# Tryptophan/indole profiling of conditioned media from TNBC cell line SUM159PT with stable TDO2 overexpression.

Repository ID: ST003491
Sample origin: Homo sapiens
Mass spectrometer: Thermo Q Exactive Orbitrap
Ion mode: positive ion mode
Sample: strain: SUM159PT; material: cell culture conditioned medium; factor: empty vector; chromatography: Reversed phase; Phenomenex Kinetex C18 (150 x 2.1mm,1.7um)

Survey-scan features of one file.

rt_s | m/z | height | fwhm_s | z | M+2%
101 | 319.140 | 8.7e5 | 1 | - | -
101 | 132.081 | 7.9e5 | 1 | 1 | -
101 | 118.065 | 6.5e5 | 1 | - | -
101 | 262.118 | 1.9e6 | 1 | - | -
101 | 263.138 | 1.2e6 | 2 | 1 | -
102 | 227.175 | 6.1e6 | 2 | 1 | -
102 | 344.227 | 1.9e6 | 1 | 1 | -
102 | 388.253 | 1.8e6 | 1 | 1 | -
102 | 100.076 | 1.6e6 | 3 | 1 | -
102 | 142.086 | 1.1e6 | 1 | - | -
102 | 246.170 | 1.1e6 | 2 | - | -
102 | 245.186 | 9.4e5 | 2 | - | -
102 | 432.279 | 1.5e6 | 1 | - | -
102 | 302.149 | 8.0e5 | 1 | 1 | -
102 | 143.040 | 8.0e5 | 7 | - | -
103 | 130.159 | 2.2e6 | 2 | 1 | -
103 | 476.306 | 8.4e5 | 1 | - | -
103 | 170.096 | 7.9e5 | 15 | - | -
103 | 102.034 | 4.2e6 | 5 | - | -
103 | 84.081 | 3.4e6 | 7 | 1 | -
103 | 110.020 | 3.4e6 | 5 | - | -
103 | 139.988 | 2.3e6 | 12 | 1 | 35
103 | 257.099 | 8.1e5 | 1 | - | -
103 | 520.332 | 7.2e5 | 1 | - | -
103 | 167.013 | 6.0e5 | 8 | 1 | -
103 | 114.091 | 5.7e7 | 1 | 1 | -
103 | 340.259 | 6.3e6 | 1 | 1 | -
103 | 385.316 | 1.7e6 | 1 | - | -
103 | 362.241 | 1.4e6 | 1 | - | -
103 | 241.203 | 6.9e5 | 1 | - | -
103 | 243.133 | 6.3e5 | 2 | - | -
103 | 136.073 | 6.0e5 | 1 | - | -
104 | 453.343 | 2.5e6 | 2 | 1 | -
104 | 475.324 | 7.8e5 | 1 | 1 | -
104 | 215.125 | 1.4e6 | 1 | 1 | -
104 | 566.427 | 7.7e5 | 1 | - | -
104 | 283.717 | 6.7e5 | 2 | 2 | -
104 | 83.060 | 3.4e7 | 1 | - | -
104 | 170.117 | 8.0e5 | 1 | - | -
104 | 149.023 | 7.5e5 | 2 | 1 | -
105 | 180.065 | 1.8e6 | 1 | - | -
105 | 105.033 | 8.6e5 | 1 | - | -
105 | 118.065 | 6.9e5 | 1 | - | -
106 | 83.060 | 5.1e7 | 2 | 1 | -
106 | 253.092 | 1.9e6 | 1 | 1 | 9
106 | 299.148 | 8.6e6 | 2 | 1 | 2
106 | 135.080 | 4.3e6 | 2 | 1 | -
106 | 165.076 | 3.5e6 | 2 | 1 | -
106 | 321.130 | 3.0e6 | 2 | 1 | 2
106 | 316.175 | 6.0e5 | 1 | 1 | -
107 | 110.020 | 4.8e6 | 3 | 1 | 80
107 | 102.034 | 4.2e6 | 5 | - | -
107 | 172.133 | 1.5e6 | 2 | 1 | -
107 | 94.045 | 1.3e6 | 10 | - | -
107 | 122.547 | 8.6e5 | 7 | - | -
107 | 194.115 | 7.0e5 | 2 | - | -
107 | 83.060 | 6.9e7 | 1 | 1 | -
107 | 111.020 | 1.0e7 | 7 | 1 | 5
107 | 154.990 | 2.5e6 | 8 | 1 | 105
107 | 139.018 | 1.4e6 | 8 | 1 | -
107 | 158.986 | 1.0e6 | 10 | - | -
107 | 111.522 | 8.7e5 | 10 | - | -
107 | 181.014 | 7.4e5 | 11 | - | -
107 | 90.507 | 6.2e5 | 10 | - | -
107 | 273.167 | 1.4e6 | 1 | 1 | -
107 | 251.185 | 1.2e6 | 1 | 1 | -
108 | 137.132 | 9.8e5 | 2 | 1 | -
109 | 83.060 | 7.2e7 | 4 | 1 | -
109 | 111.020 | 1.0e7 | 3 | - | -
109 | 110.020 | 5.0e6 | 4 | - | -
109 | 112.018 | 3.9e6 | 2 | - | -
109 | 131.533 | 2.8e6 | 7 | - | -
109 | 154.990 | 2.1e6 | 3 | - | -
109 | 132.531 | 1.1e6 | 7 | - | -
109 | 97.076 | 7.2e5 | 9 | - | -
109 | 144.982 | 7.0e5 | 8 | - | -
109 | 114.073 | 6.9e5 | 7 | 1 | -
109 | 84.057 | 6.0e5 | 7 | - | -
109 | 246.242 | 1.1e6 | 1 | 1 | -
109 | 213.196 | 8.1e5 | 1 | 1 | -
111 | 76.039 | 6.8e5 | 4 | - | -
111 | 163.133 | 1.5e6 | 2 | 1 | -
111 | 185.115 | 1.2e6 | 2 | 1 | -
112 | 83.060 | 6.3e7 | 3 | - | -
112 | 363.216 | 7.2e6 | 1 | 1 | 3
112 | 183.078 | 2.3e6 | 1 | 1 | -
112 | 233.078 | 7.2e5 | 1 | 1 | -
113 | 274.273 | 3.5e6 | 2 | 1 | -
113 | 226.180 | 1.8e6 | 2 | 1 | -
113 | 244.190 | 1.6e6 | 2 | 1 | -
113 | 241.227 | 7.8e5 | 2 | 1 | -
115 | 83.060 | 3.4e7 | 3 | 1 | -
115 | 760.584 | 9.6e5 | 8 | 1 | 15
115 | 734.568 | 7.5e5 | 8 | 1 | 12
115 | 786.600 | 6.3e5 | 7 | 1 | 24
119 | 83.060 | 1.6e7 | 3 | - | -
119 | 228.195 | 6.0e5 | 2 | 1 | -
123 | 387.193 | 8.2e5 | 2 | 1 | 3
124 | 83.060 | 2.2e6 | 7 | - | -
133 | 83.060 | 1.0e6 | 3 | - | -
138 | 83.060 | 1.2e6 | 4 | - | -
139 | 83.060 | 1.3e6 | 4 | - | -
142 | 83.060 | 1.4e6 | 7 | - | -
149 | 83.060 | 1.5e6 | 5 | 1 | -
151 | 83.060 | 1.2e6 | 5 | - | -
160 | 83.060 | 1.5e6 | 7 | - | -
167 | 83.060 | 1.5e6 | 3 | - | -
168 | 83.060 | 1.7e6 | 3 | 1 | -
171 | 83.060 | 7.4e5 | 2 | - | -
178 | 83.060 | 1.3e6 | 6 | - | -
183 | 83.060 | 1.2e6 | 5 | 1 | -
187 | 83.060 | 7.3e5 | 2 | - | -
188 | 83.060 | 1.1e6 | 7 | - | -
191 | 83.060 | 1.1e6 | 4 | - | -
202 | 83.060 | 8.7e5 | 5 | - | -
207 | 83.060 | 9.1e5 | 7 | 1 | -
212 | 83.060 | 6.6e5 | 2 | - | -
218 | 83.060 | 1.0e6 | 8 | - | -
222 | 105.042 | 6.7e5 | 9 | - | -
223 | 144.982 | 9.4e5 | 3 | 1 | -
223 | 226.951 | 5.9e5 | 2 | - | -
224 | 110.020 | 1.8e7 | 1 | - | -
224 | 83.060 | 1.3e7 | 1 | - | -
225 | 98.961 | 7.0e5 | 1 | - | -
225 | 83.060 | 5.2e7 | 1 | - | -
225 | 90.507 | 4.9e6 | 2 | - | -
225 | 133.530 | 1.7e6 | 3 | - | -
225 | 95.044 | 7.4e5 | 3 | - | -
225 | 131.533 | 3.7e7 | 4 | - | -
225 | 89.507 | 2.0e7 | 1 | - | -
225 | 132.531 | 1.3e7 | 3 | - | -
225 | 94.045 | 6.3e6 | 3 | - | -
225 | 113.016 | 4.2e6 | 8 | - | -
225 | 132.035 | 3.6e6 | 4 | - | -
225 | 186.981 | 3.4e6 | 4 | - | -
225 | 133.033 | 1.3e6 | 3 | - | -
225 | 228.007 | 1.1e6 | 4 | - | -
225 | 88.509 | 1.1e6 | 1 | - | -
225 | 330.915 | 1.0e6 | 3 | - | -
225 | 94.545 | 6.1e5 | 4 | - | -
225 | 215.983 | 6.1e5 | 3 | - | -
226 | 68.993 | 1.7e6 | 2 | - | -
226 | 208.039 | 8.7e5 | 4 | - | -
226 | 89.008 | 8.4e5 | 6 | - | -
226 | 123.049 | 6.1e5 | 6 | - | -
226 | 139.988 | 3.9e7 | 3 | 1 | 38
226 | 205.017 | 2.8e7 | 3 | 1 | 32
226 | 181.014 | 1.4e7 | 4 | 1 | 34
226 | 163.990 | 1.2e7 | 3 | 1 | 7
226 | 109.522 | 8.5e6 | 7 | - | -
226 | 122.547 | 7.3e6 | 5 | - | -
226 | 139.018 | 5.5e6 | 3 | 1 | -
226 | 167.013 | 4.2e6 | 4 | 1 | -
226 | 209.013 | 3.5e6 | 3 | 1 | 12
226 | 102.535 | 2.0e6 | 8 | - | -
226 | 143.981 | 1.8e6 | 3 | - | -
226 | 181.988 | 1.7e6 | 3 | 1 | 32
226 | 123.040 | 1.7e6 | 4 | 1 | -
226 | 97.991 | 1.5e6 | 21 | - | -
226 | 115.015 | 1.4e6 | 3 | - | -
226 | 140.986 | 1.2e6 | 3 | - | -
226 | 98.961 | 1.1e6 | 3 | - | -
226 | 208.015 | 9.1e5 | 3 | - | -
226 | 112.518 | 7.9e5 | 6 | - | -
226 | 455.719 | 7.0e5 | 2 | 2 | -
226 | 142.983 | 6.7e5 | 3 | - | -
226 | 312.942 | 6.6e5 | 3 | - | -
226 | 132.032 | 6.6e5 | 4 | - | -
226 | 407.755 | 6.5e5 | 3 | 2 | -
226 | 185.007 | 6.0e5 | 3 | - | -
226 | 111.020 | 7.5e7 | 7 | 1 | -
226 | 182.985 | 6.3e7 | 6 | 1 | 14
226 | 112.018 | 3.0e7 | 7 | 1 | 11
226 | 102.034 | 2.4e7 | 3 | 1 | 3
226 | 138.995 | 2.2e7 | 3 | 1 | 6
226 | 156.990 | 9.5e6 | 10 | 1 | 37
226 | 111.519 | 8.1e6 | 3 | - | -
226 | 137.987 | 7.0e6 | 4 | 1 | 6
226 | 111.521 | 6.0e6 | 3 | - | -
226 | 328.915 | 5.9e6 | 3 | 1 | -
226 | 141.958 | 4.9e6 | 6 | - | -
226 | 90.507 | 4.6e6 | 6 | - | -
226 | 180.022 | 4.5e6 | 3 | 1 | 17
226 | 169.977 | 2.8e6 | 4 | 1 | 22
226 | 149.988 | 2.6e6 | 6 | 1 | 5
226 | 81.520 | 2.6e6 | 4 | - | -
226 | 153.993 | 2.6e6 | 3 | - | -
226 | 97.969 | 2.4e6 | 3 | - | -
226 | 223.988 | 2.4e6 | 10 | - | -
226 | 112.519 | 2.1e6 | 7 | - | -
226 | 287.888 | 1.8e6 | 3 | 1 | 15
226 | 91.504 | 1.6e6 | 4 | - | -
226 | 198.017 | 1.5e6 | 3 | 1 | 44
226 | 203.021 | 1.5e6 | 3 | 1 | -
226 | 190.979 | 1.4e6 | 3 | - | -
226 | 140.951 | 1.3e6 | 6 | - | -
226 | 200.995 | 1.3e6 | 4 | - | -
226 | 179.014 | 1.3e6 | 3 | - | -
226 | 137.000 | 1.3e6 | 3 | - | -
226 | 117.028 | 1.2e6 | 2 | - | -
226 | 115.964 | 1.2e6 | 10 | - | -
226 | 185.983 | 1.1e6 | 4 | - | -
226 | 151.035 | 1.0e6 | 4 | 1 | -
226 | 178.990 | 9.7e5 | 11 | - | -
226 | 157.988 | 8.4e5 | 3 | - | -
226 | 415.260 | 8.1e5 | 3 | 2 | -
226 | 420.763 | 8.0e5 | 3 | 2 | -
226 | 155.987 | 7.9e5 | 6 | - | -
226 | 180.044 | 7.5e5 | 3 | - | -
226 | 102.509 | 7.5e5 | 3 | - | -
226 | 326.919 | 7.4e5 | 3 | - | -
226 | 192.976 | 7.1e5 | 4 | 1 | 63
226 | 124.956 | 7.0e5 | 6 | - | -
226 | 213.011 | 7.0e5 | 3 | - | -
226 | 161.995 | 7.0e5 | 3 | - | -
226 | 122.964 | 6.6e5 | 3 | - | -
226 | 120.025 | 6.3e5 | 2 | - | -
226 | 93.504 | 6.2e5 | 5 | - | -
227 | 224.011 | 8.3e6 | 5 | 1 | 33
227 | 130.533 | 7.2e6 | 5 | - | -
227 | 110.519 | 3.6e6 | 3 | - | -
227 | 109.524 | 1.5e6 | 7 | - | -
227 | 116.015 | 8.7e5 | 4 | - | -
227 | 97.076 | 6.3e5 | 11 | - | -
227 | 119.025 | 6.0e5 | 8 | - | -
227 | 110.020 | 3.7e8 | 7 | - | -
227 | 83.060 | 9.1e7 | 3 | 1 | -
227 | 89.507 | 3.7e7 | 3 | - | -
227 | 98.512 | 2.6e7 | 3 | - | -
227 | 109.022 | 2.4e7 | 7 | 1 | 2
227 | 180.990 | 3.4e6 | 6 | 1 | 15
227 | 128.951 | 2.7e6 | 5 | - | -
227 | 88.509 | 2.1e6 | 2 | - | -
227 | 90.008 | 1.9e6 | 3 | - | -
227 | 116.524 | 1.9e6 | 8 | 1 | -
227 | 318.886 | 1.1e6 | 4 | 1 | 48
227 | 98.014 | 7.8e5 | 46 | - | -
227 | 131.035 | 7.8e5 | 3 | - | -
227 | 84.057 | 6.5e5 | 8 | - | -
227 | 154.990 | 1.3e8 | 7 | 1 | -
227 | 196.016 | 2.1e7 | 7 | 1 | -
227 | 213.982 | 4.9e6 | 9 | 1 | -
227 | 167.998 | 4.7e6 | 9 | - | -
227 | 155.990 | 2.1e6 | 7 | - | -
227 | 108.023 | 1.1e6 | 9 | 1 | 29
227 | 126.972 | 1.1e6 | 11 | - | -
227 | 194.021 | 1.0e6 | 6 | - | -
227 | 150.996 | 9.0e5 | 11 | - | -
227 | 166.991 | 7.5e5 | 9 | - | -
227 | 90.007 | 7.1e5 | 6 | - | -
227 | 119.014 | 5.9e5 | 10 | - | -
227 | 113.963 | 2.1e7 | 10 | 1 | -
227 | 152.995 | 9.4e6 | 8 | 1 | 12
228 | 110.521 | 3.2e7 | 4 | 1 | -
228 | 68.993 | 2.4e6 | 3 | - | -
228 | 94.045 | 3.4e6 | 2 | - | -
228 | 91.504 | 1.3e6 | 5 | - | -
229 | 98.512 | 3.0e7 | 4 | - | -
229 | 130.522 | 2.5e6 | 9 | - | -
229 | 110.016 | 2.2e6 | 5 | - | -
229 | 88.509 | 2.0e6 | 3 | - | -
229 | 84.081 | 1.9e6 | 14 | - | -
229 | 99.014 | 1.6e6 | 36 | - | -
229 | 199.975 | 1.1e6 | 4 | - | -
229 | 215.979 | 1.1e6 | 7 | - | -
229 | 77.999 | 8.7e5 | 9 | - | -
229 | 201.975 | 8.3e5 | 4 | - | -
230 | 83.060 | 9.5e7 | 3 | - | -
230 | 172.956 | 6.3e6 | 13 | - | -
230 | 174.953 | 1.6e6 | 13 | - | -
230 | 99.512 | 1.1e6 | 14 | - | -
230 | 97.969 | 1.1e6 | 3 | - | -
230 | 154.984 | 8.1e5 | 7 | - | -
230 | 94.045 | 4.0e6 | 2 | - | -
230 | 144.982 | 2.4e6 | 11 | 1 | 45
230 | 97.514 | 1.8e6 | 14 | - | -
230 | 111.022 | 7.8e5 | 5 | - | -
231 | 68.993 | 1.6e6 | 2 | - | -
231 | 165.983 | 1.1e6 | 6 | - | -
231 | 282.910 | 6.4e6 | 6 | 1 | 7
231 | 280.915 | 6.5e5 | 6 | - | -
232 | 83.060 | 7.7e7 | 2 | - | -
233 | 199.029 | 1.2e6 | 17 | - | -
233 | 98.512 | 2.1e7 | 4 | - | -
233 | 81.520 | 1.5e6 | 2 | - | -
234 | 139.988 | 8.2e6 | 6 | - | -
234 | 81.520 | 1.2e6 | 2 | - | -
234 | 88.509 | 9.1e5 | 4 | - | -
235 | 76.039 | 1.3e6 | 7 | - | -
235 | 110.016 | 8.0e5 | 11 | - | -
235 | 83.060 | 6.7e7 | 5 | - | -
236 | 98.512 | 1.8e7 | 1 | - | -
236 | 89.507 | 1.4e7 | 5 | - | -
236 | 102.034 | 1.1e7 | 3 | - | -
237 | 110.521 | 9.3e6 | 10 | - | -
237 | 90.507 | 1.4e6 | 3 | - | -
237 | 81.520 | 1.2e6 | 4 | - | -
238 | 170.096 | 1.2e6 | 60 | - | -
238 | 171.034 | 9.5e5 | 17 | 1 | -
238 | 130.008 | 8.8e5 | 28 | - | -
238 | 115.964 | 8.4e5 | 14 | - | -
238 | 145.035 | 6.9e5 | 24 | - | -
239 | 98.512 | 1.7e7 | 2 | 1 | -
239 | 90.526 | 1.5e6 | 17 | - | -
239 | 122.547 | 1.5e6 | 1 | - | -
240 | 83.060 | 5.0e7 | 6 | 1 | -
240 | 90.507 | 1.1e6 | 3 | - | -
240 | 118.086 | 1.0e6 | 12 | - | -
241 | 89.507 | 9.5e6 | 2 | - | -
242 | 68.993 | 6.5e5 | 2 | - | -
242 | 102.034 | 9.6e6 | 2 | - | -
242 | 122.547 | 1.5e6 | 9 | - | -
242 | 81.520 | 1.0e6 | 4 | - | -
243 | 89.507 | 1.0e7 | 4 | - | -
243 | 81.520 | 1.0e6 | 3 | - | -
244 | 68.993 | 6.4e5 | 2 | - | -
244 | 83.060 | 4.2e7 | 6 | - | -
245 | 143.039 | 2.4e6 | 17 | 1 | -
245 | 102.034 | 9.4e6 | 2 | 1 | -
246 | 89.507 | 8.4e6 | 2 | - | -
246 | 90.526 | 1.9e6 | 7 | - | -
246 | 111.039 | 1.3e6 | 9 | - | -
247 | 154.990 | 3.9e7 | 8 | - | -
247 | 199.988 | 6.7e6 | 10 | 1 | 1
247 | 137.987 | 5.7e6 | 10 | 1 | -
247 | 171.993 | 3.1e6 | 10 | - | -
247 | 128.951 | 3.1e6 | 9 | 1 | -
247 | 169.977 | 2.5e6 | 9 | 1 | -
247 | 227.982 | 1.7e6 | 10 | 1 | -
247 | 111.984 | 1.5e6 | 6 | 1 | -
247 | 162.998 | 9.7e5 | 16 | 1 | 7
247 | 190.993 | 8.6e5 | 15 | - | -
248 | 98.512 | 1.9e7 | 5 | - | -
248 | 102.034 | 7.6e6 | 2 | - | -
248 | 158.961 | 5.1e6 | 24 | - | -
248 | 186.956 | 2.4e6 | 19 | - | -
250 | 102.034 | 6.8e6 | 4 | - | -
250 | 111.984 | 1.2e6 | 8 | - | -
250 | 83.060 | 2.2e7 | 4 | - | -
254 | 98.512 | 1.9e7 | 4 | - | -
255 | 113.964 | 1.3e7 | 24 | - | -
255 | 143.040 | 1.6e6 | 12 | - | -
255 | 81.520 | 8.0e5 | 8 | - | -
256 | 89.507 | 4.5e6 | 4 | - | -
257 | 98.512 | 2.0e7 | 5 | 1 | -
258 | 154.990 | 1.7e7 | 7 | - | -
258 | 90.526 | 2.7e6 | 13 | - | -
258 | 112.018 | 1.4e6 | 7 | - | -
260 | 89.507 | 3.1e6 | 6 | - | -
263 | 98.512 | 1.6e7 | 7 | - | -
263 | 90.526 | 2.5e6 | 1 | - | -
264 | 83.060 | 6.0e6 | 3 | - | -
265 | 89.507 | 1.8e6 | 7 | - | -
266 | 83.060 | 4.8e6 | 2 | - | -
266 | 90.526 | 2.7e6 | 4 | - | -
269 | 83.060 | 5.5e6 | 3 | - | -
270 | 98.512 | 1.2e7 | 2 | 1 | -
277 | 83.060 | 4.8e6 | 3 | - | -
278 | 90.526 | 2.5e6 | 6 | - | -
279 | 83.060 | 5.4e6 | 6 | - | -
279 | 118.086 | 1.4e6 | 46 | - | -
281 | 90.526 | 2.3e6 | 4 | - | -
282 | 98.512 | 9.3e6 | 3 | - | -
286 | 83.060 | 3.6e6 | 2 | - | -
288 | 110.020 | 5.8e6 | 6 | - | -
291 | 98.512 | 6.1e6 | 2 | - | -
296 | 83.060 | 4.7e6 | 3 | - | -
296 | 90.526 | 2.7e6 | 8 | - | -
299 | 83.060 | 5.1e6 | 2 | - | -
299 | 98.512 | 5.3e6 | 2 | - | -
